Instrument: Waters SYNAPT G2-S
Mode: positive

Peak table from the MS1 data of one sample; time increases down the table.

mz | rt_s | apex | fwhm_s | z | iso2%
416.867 | 445 | 2.8e2 | 20 | - | -
844.691 | 449 | 5.0e2 | 57 | - | -
847.704 | 449 | 4.5e2 | 134 | - | -
363.308 | 449 | 3.5e2 | 48 | - | -
790.641 | 453 | 6.6e2 | 139 | - | -
752.243 | 453 | 5.3e2 | 28 | - | -
370.858 | 453 | 4.3e2 | 37 | - | -
773.607 | 453 | 4.1e2 | 57 | - | -
748.540 | 453 | 3.4e2 | 53 | - | -
318.278 | 453 | 2.8e2 | 32 | - | -
368.862 | 458 | 6.8e2 | 60 | - | -
612.185 | 458 | 6.8e2 | 25 | - | -
228.101 | 458 | 3.5e2 | 28 | - | -
836.250 | 461 | 5.4e2 | 53 | - | -
250.180 | 461 | 3.6e2 | 77 | - | -
334.222 | 461 | 3.1e2 | 37 | - | -
665.459 | 465 | 4.2e2 | 60 | - | -
668.612 | 465 | 4.2e2 | 97 | - | -
172.133 | 465 | 4.2e2 | 69 | - | -
211.179 | 465 | 3.6e2 | 32 | - | -
776.573 | 465 | 2.9e2 | 32 | - | -
760.567 | 469 | 4.4e2 | 40 | - | -
564.357 | 469 | 4.1e2 | 77 | - | -
774.598 | 469 | 3.8e2 | 62 | - | -
399.248 | 469 | 3.1e2 | 24 | - | -
804.658 | 473 | 6.2e2 | 32 | - | -
829.651 | 473 | 5.3e2 | 24 | - | -
439.170 | 473 | 4.1e2 | 45 | - | -
483.218 | 478 | 5.6e2 | 139 | - | -
104.992 | 478 | 5.2e2 | 48 | - | -
827.635 | 478 | 4.8e2 | 37 | - | -
272.159 | 478 | 4.6e2 | 57 | - | -
271.150 | 478 | 3.2e2 | 44 | - | -
191.139 | 481 | 6.0e2 | 20 | - | -
120.102 | 481 | 4.8e2 | 20 | - | -
354.284 | 481 | 3.3e2 | 20 | - | -
567.322 | 481 | 3.0e2 | 28 | - | -
142.034 | 486 | 6.9e2 | 28 | - | -
102.092 | 486 | 6.8e2 | 217 | - | -
262.980 | 486 | 6.7e2 | 94 | - | -
395.166 | 486 | 6.6e2 | 231 | - | -
126.022 | 486 | 6.1e2 | 65 | - | -
146.165 | 486 | 5.4e2 | 102 | - | -
217.191 | 486 | 5.4e2 | 82 | - | -
315.178 | 486 | 3.8e2 | 32 | - | -
112.053 | 486 | 3.6e2 | 105 | - | -
400.894 | 486 | 3.3e2 | 32 | - | -
392.905 | 490 | 6.7e2 | 94 | - | -
327.190 | 490 | 6.5e2 | 20 | - | -
296.169 | 490 | 6.2e2 | 28 | - | -
752.230 | 490 | 6.1e2 | 82 | - | -
803.662 | 490 | 5.2e2 | 49 | - | -
234.169 | 490 | 3.9e2 | 69 | - | -
825.566 | 490 | 3.8e2 | 17 | - | -
203.223 | 490 | 3.6e2 | 20 | - | -
815.605 | 490 | 3.4e2 | 36 | - | -
607.397 | 490 | 3.3e2 | 37 | - | -
782.149 | 490 | 3.0e2 | 49 | - | -
101.008 | 493 | 6.9e2 | 65 | - | -
231.084 | 493 | 6.4e2 | 33 | - | -
515.540 | 493 | 5.4e2 | 24 | - | -
812.606 | 493 | 5.1e2 | 28 | - | -
336.912 | 493 | 4.9e2 | 28 | - | -
723.505 | 493 | 4.0e2 | 37 | - | -
779.155 | 498 | 5.4e2 | 40 | - | -
813.606 | 498 | 5.2e2 | 69 | - | -
411.280 | 498 | 4.9e2 | 32 | - | -
253.191 | 501 | 7.0e2 | 139 | - | -
125.112 | 501 | 6.6e2 | 17 | - | -
409.184 | 501 | 5.9e2 | 94 | - | -
509.357 | 501 | 5.4e2 | 89 | - | -
268.299 | 501 | 4.5e2 | 187 | - | -
497.233 | 501 | 4.2e2 | 25 | - | -
355.221 | 501 | 2.8e2 | 28 | - | -
788.621 | 506 | 7.0e2 | 49 | - | -
811.589 | 506 | 5.8e2 | 224 | - | -
828.653 | 506 | 4.8e2 | 91 | - | -
185.164 | 506 | 4.2e2 | 28 | - | -
819.670 | 506 | 3.9e2 | 57 | - | -
640.585 | 506 | 3.4e2 | 45 | - | -
788.604 | 510 | 6.7e2 | 114 | - | -
351.097 | 510 | 6.7e2 | 29 | - | -
814.638 | 510 | 6.5e2 | 40 | - | -
324.200 | 510 | 6.4e2 | 49 | - | -
445.262 | 510 | 5.6e2 | 126 | - | -
234.184 | 510 | 5.2e2 | 62 | - | -
476.301 | 510 | 5.1e2 | 57 | - | -
550.632 | 510 | 4.6e2 | 32 | - | -
439.204 | 510 | 4.0e2 | 29 | - | -
847.691 | 510 | 3.6e2 | 20 | - | -
652.410 | 510 | 3.5e2 | 64 | - | -
335.123 | 510 | 3.3e2 | 32 | - | -
833.690 | 510 | 3.2e2 | 57 | - | -
659.479 | 510 | 3.2e2 | 40 | - | -
268.162 | 515 | 6.7e2 | 37 | - | -
347.313 | 515 | 4.9e2 | 81 | - | -
166.087 | 515 | 4.6e2 | 93 | - | -
168.067 | 515 | 4.5e2 | 102 | - | -
790.625 | 515 | 4.1e2 | 33 | - | -
375.219 | 515 | 4.1e2 | 29 | - | -
